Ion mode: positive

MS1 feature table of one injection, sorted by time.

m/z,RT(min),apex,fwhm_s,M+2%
188.073,3.31,1.0e1,4,-
513.060,3.31,3.3e1,4,-
195.069,3.31,2.7e1,2,-
169.051,3.31,1.3e1,3,-
402.236,3.31,1.2e1,3,-
891.126,3.31,6.1e0,3,-
186.964,3.32,2.4e1,8,-
300.203,3.32,1.2e1,5,-
114.973,3.33,9.5e0,4,-
130.009,3.33,8.1e0,6,-
191.141,3.34,1.2e1,3,-
209.156,3.35,4.6e1,3,-
227.169,3.35,4.3e1,4,-
558.322,3.35,2.6e1,3,-
371.217,3.35,1.5e1,2,-
266.159,3.35,1.5e1,3,-
222.122,3.36,1.5e1,4,-
127.078,3.36,8.0e0,3,-
581.160,3.37,4.5e1,3,-
661.109,3.37,2.0e1,3,-
111.020,3.38,2.4e1,17,-
389.245,3.39,3.2e1,3,-
114.094,3.39,2.7e1,3,-
435.183,3.39,1.7e1,5,-
110.019,3.39,1.0e1,10,-
552.256,3.40,2.1e1,3,-
186.959,3.41,2.3e1,3,-
341.140,3.42,3.1e1,5,-
339.111,3.42,2.5e1,3,-
143.964,3.42,8.1e0,6,-
361.104,3.42,7.1e0,3,-
141.965,3.43,2.8e1,4,-
503.219,3.44,1.4e1,3,-
423.239,3.45,1.7e1,3,-
112.963,3.45,1.1e1,3,-
116.070,3.45,7.1e0,11,-
576.251,3.46,9.1e0,5,-
141.962,3.47,3.7e1,17,-
154.992,3.47,1.2e1,3,-
100.512,3.47,9.1e0,3,-
130.969,3.48,4.1e1,12,-
377.188,3.48,1.3e1,3,-
199.184,3.48,7.1e0,7,-
227.170,3.49,1.0e1,4,-
584.186,3.49,8.4e0,3,-
111.983,3.54,8.1e0,6,-
163.101,3.55,4.2e1,2,-
595.812,3.55,1.4e1,3,-
262.116,3.56,2.4e1,3,-
114.975,3.58,1.0e1,5,-
924.642,3.59,1.3e1,3,-
158.009,3.59,1.1e1,4,-
563.953,3.59,8.1e0,4,-
1185.306,3.59,6.1e0,4,-
607.605,3.60,5.2e1,3,-
614.134,3.60,2.8e1,3,-
609.121,3.60,2.7e1,2,-
112.022,3.61,1.2e1,4,-
561.128,3.62,7.1e0,4,-
501.121,3.63,2.1e1,4,-
113.966,3.64,4.5e1,66,-
406.168,3.64,1.6e1,3,-
110.022,3.64,1.1e1,12,-
112.016,3.64,8.1e0,3,-
128.955,3.65,3.2e1,7,-
149.026,3.66,6.1e0,6,-
147.121,3.67,2.2e1,2,-
452.167,3.67,2.1e1,3,-
173.134,3.68,1.7e1,4,-
156.967,3.68,8.1e0,8,-
115.965,3.70,9.5e0,4,-
582.167,3.70,3.6e1,4,-
186.964,3.70,2.3e1,4,-
276.150,3.70,7.9e0,3,-
154.998,3.71,1.1e1,4,-
100.509,3.71,7.0e0,3,-
112.021,3.72,6.1e0,5,-
495.253,3.74,1.1e1,3,-
130.971,3.75,3.5e1,13,-
110.019,3.75,1.0e1,4,-
130.967,3.75,3.5e1,5,-
496.249,3.75,9.1e0,5,-
186.958,3.76,2.7e1,2,-
743.210,3.77,3.7e1,2,-
603.128,3.78,4.1e1,3,-
683.090,3.78,2.0e1,3,-
1185.274,3.78,1.4e1,5,-
1745.485,3.79,3.3e1,2,-
598.149,3.79,2.7e1,7,-
459.136,3.79,1.6e1,2,-
1796.366,3.80,3.7e1,4,-
581.393,3.80,3.0e1,4,-
1212.203,3.80,1.5e1,4,-
1775.450,3.80,1.4e1,3,-
609.107,3.81,4.6e1,3,-
1183.288,3.81,2.5e1,5,-
675.096,3.81,2.3e1,5,-
125.060,3.81,1.1e1,2,-
685.084,3.81,9.1e0,6,-
436.175,3.81,7.1e0,3,-
